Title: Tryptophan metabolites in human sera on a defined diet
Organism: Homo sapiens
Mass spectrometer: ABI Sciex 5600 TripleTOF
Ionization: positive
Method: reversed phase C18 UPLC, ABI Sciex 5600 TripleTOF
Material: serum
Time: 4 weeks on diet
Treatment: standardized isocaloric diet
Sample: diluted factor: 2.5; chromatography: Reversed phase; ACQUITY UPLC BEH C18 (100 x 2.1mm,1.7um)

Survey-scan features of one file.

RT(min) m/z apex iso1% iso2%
12.42 213.170 3.5e2 - -
12.46 253.168 7.7e2 - -
12.46 237.173 4.9e2 - -
12.46 306.239 3.1e2 - -
12.46 492.379 2.3e2 - -
12.46 459.347 1.9e2 - -
12.46 242.309 1.8e2 - -
12.46 457.382 1.8e2 - -
12.46 351.218 1.6e2 - -
12.46 186.167 8.6e1 - -
12.50 207.196 1.0e3 - -
12.50 189.183 7.6e2 - -
12.50 226.207 6.6e2 - -
12.50 343.825 3.4e2 - -
12.50 351.272 3.1e2 - -
12.50 245.106 2.8e2 - -
12.50 353.238 2.1e2 - -
12.50 293.169 1.7e2 - -
12.50 481.334 1.6e2 - -
12.50 295.185 1.5e2 - -
12.50 267.187 1.0e2 - -
12.54 355.302 1.0e3 - -
12.54 457.331 1.0e3 - -
12.54 411.285 9.5e2 - -
12.54 464.339 5.1e2 - -
12.54 219.197 4.6e2 - -
12.54 374.319 4.0e2 - -
12.54 399.319 3.2e2 - -
12.54 395.248 2.6e2 - -
12.54 353.321 2.4e2 - -
12.54 479.398 2.4e2 - -
12.54 398.385 2.3e2 - -
12.54 135.128 2.2e2 - -
12.54 241.278 1.9e2 - -
12.54 331.227 1.6e2 - -
12.54 220.203 1.3e2 - -
12.57 199.153 8.8e2 - -
12.57 241.205 7.9e2 - -
12.57 354.304 7.8e2 - -
12.57 236.226 6.9e2 - -
12.57 483.351 6.8e2 - -
12.57 299.172 6.6e2 - -
12.57 266.240 3.7e2 - -
12.57 267.225 3.7e2 - -
12.57 309.200 3.5e2 - -
12.57 382.267 3.3e2 - -
12.57 347.298 2.4e2 - -
12.57 393.343 2.4e2 - -
12.57 373.229 2.4e2 - -
12.57 372.226 2.1e2 - -
12.57 370.799 1.6e2 - -
12.57 493.379 8.0e1 - -
12.61 497.337 9.9e2 - -
12.61 475.353 5.1e2 - -
12.61 237.210 4.5e2 - -
12.61 349.232 3.6e2 - -
12.61 313.291 3.0e2 - -
12.61 363.298 2.4e2 - -
12.61 179.124 2.1e2 - -
12.61 359.331 2.1e2 - -
12.61 369.314 2.0e2 - -
12.61 499.353 1.9e2 - -
12.61 409.267 1.7e2 - -
12.65 341.272 4.1e2 - -
12.65 383.337 3.5e2 - -
12.65 380.319 2.2e2 - -
12.65 367.376 1.6e2 - -
12.65 355.149 1.3e2 - -
12.65 411.247 1.2e2 - -
12.69 491.362 6.6e2 - -
12.69 319.225 5.2e2 - -
12.69 469.375 3.7e2 - -
12.69 225.171 3.7e2 - -
12.69 237.135 2.4e2 - -
12.69 333.207 2.4e2 - -
12.69 431.437 2.0e2 - -
12.69 458.351 1.9e2 - -
12.69 400.313 1.6e2 - -
12.69 316.257 1.4e2 - -
12.73 328.284 6.6e2 - -
12.73 279.261 5.2e2 - -
12.73 397.356 3.8e2 - -
12.73 480.366 3.5e2 - -
12.73 385.382 3.2e2 - -
12.73 467.352 1.4e2 - -
12.73 223.156 1.1e2 - -
12.73 213.133 1.1e2 - -
12.77 262.281 1.0e3 - -
12.77 271.219 7.9e2 - -
12.77 451.281 6.5e2 - -
12.77 292.257 5.9e2 - -
12.77 305.191 3.6e2 - -
12.77 281.277 2.4e2 - -
12.77 446.324 2.4e2 - -
12.77 209.174 2.3e2 - -
12.77 297.237 1.9e2 - -
12.80 324.326 7.8e2 - -
12.80 309.163 6.3e2 - -
12.80 265.208 3.1e2 - -
12.80 261.158 1.5e2 - -
